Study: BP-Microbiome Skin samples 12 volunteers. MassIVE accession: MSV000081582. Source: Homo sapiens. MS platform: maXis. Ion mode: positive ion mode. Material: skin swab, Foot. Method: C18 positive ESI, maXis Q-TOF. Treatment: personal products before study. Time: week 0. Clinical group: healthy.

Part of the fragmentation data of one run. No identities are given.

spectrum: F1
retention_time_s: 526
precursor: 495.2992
mz: [495.2976,268.1162,335.0334,239.1409,336.7567,109.0605,245.1575,111.0793,123.1198,254.0896,254.2544,427.8546,479.3904,322.0338,195.0989,449.4447,348.1902,369.1047,102.0640,282.2922,297.2206,209.1487]
relInt: [100,24,20,20,19,19,18,18,18,17,17,16,16,16,15,15,15,15,15,15,15,14]

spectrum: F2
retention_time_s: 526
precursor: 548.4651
mz: [548.4581,102.0720,173.1530,243.1819,530.4444,185.1389,201.9808,115.1111,117.9562,446.3189,272.2036,448.3076,533.1629,546.3437,117.0927,413.2570,528.1119,90.0619,482.1408,537.9888,546.3809,113.1294]
relInt: [100,62,52,49,48,47,47,47,47,47,46,45,44,44,43,43,43,42,42,42,42,40]

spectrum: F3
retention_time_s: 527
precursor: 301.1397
mz: [301.1424,162.9019,90.9830,163.0338,241.2545,299.1876,216.1463,231.2391,283.2081,253.9027,231.9016,244.1936,107.0478,299.1463,117.0899,140.8976,136.0879,192.1061,261.8867,167.0432,258.9098,225.1343]
relInt: [100,61,42,40,35,34,33,30,30,29,29,29,27,27,25,25,23,23,23,22,21,19]

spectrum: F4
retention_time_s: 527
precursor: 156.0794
mz: [156.0781,137.9635]
relInt: [100,35]

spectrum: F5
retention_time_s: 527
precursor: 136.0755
mz: [117.9670,110.9809,94.9601]
relInt: [100,85,84]

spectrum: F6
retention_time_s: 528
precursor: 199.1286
mz: [199.1292,119.0578,117.9627,177.9556,179.9823,171.1041,191.1128,159.9469,182.9626,158.9629,181.9771,80.9458,174.9873]
relInt: [100,29,18,17,16,16,16,14,13,11,6,5,4]

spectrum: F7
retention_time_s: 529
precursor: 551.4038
mz: [240.7608,275.2592,145.1005,355.0417,301.2165,312.8502,354.3079,481.2641,175.0163,543.8933,324.9013,173.1562,529.1315,530.0052,540.4911,116.1218,115.1116,177.1106,528.9897,270.2296,539.9136,248.9101]
relInt: [100,95,88,86,83,83,83,79,77,77,75,73,73,73,73,70,69,69,69,66,66,65]

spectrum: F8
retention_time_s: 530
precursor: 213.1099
mz: [213.1100,130.0890,170.1071,157.0439,158.0019,155.0547,195.1351]
relInt: [100,43,40,37,30,26,24]

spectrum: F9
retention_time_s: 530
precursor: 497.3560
mz: [172.0944,497.3546,133.0854,347.2304,455.8102,495.1969,495.3677,497.3631,372.8151,450.3939,254.0962,454.2751,477.2822,192.1393,193.0635,482.3683,135.0765,311.2595,286.0624,153.0636,156.9965,449.3988]
relInt: [100,68,53,48,45,44,44,43,42,42,41,38,37,35,34,34,33,33,32,32,31,31]

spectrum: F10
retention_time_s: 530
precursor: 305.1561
mz: [305.1542,221.0076,299.1810,287.1360,212.2335,92.0613,199.0170,223.9728,238.9045,228.0701,289.8608,221.2263,303.2279,249.1267,99.1134]
relInt: [100,40,35,31,29,25,25,23,22,19,19,18,17,15,10]

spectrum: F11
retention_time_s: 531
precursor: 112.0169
mz: [98.0081,99.0064,110.0175,100.0110,88.0039,109.0180,83.0646,97.0067,107.0149,101.0103,79.9971,85.9298,100.9544]
relInt: [100,52,45,45,44,43,43,42,40,39,35,25,18]

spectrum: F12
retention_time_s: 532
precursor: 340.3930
mz: [340.3908,246.1296,338.3492,264.1887,174.0917,296.2926,199.1206,301.2076,203.9718,84.0878,253.0608]
relInt: [100,21,20,19,18,18,17,17,14,13,2]
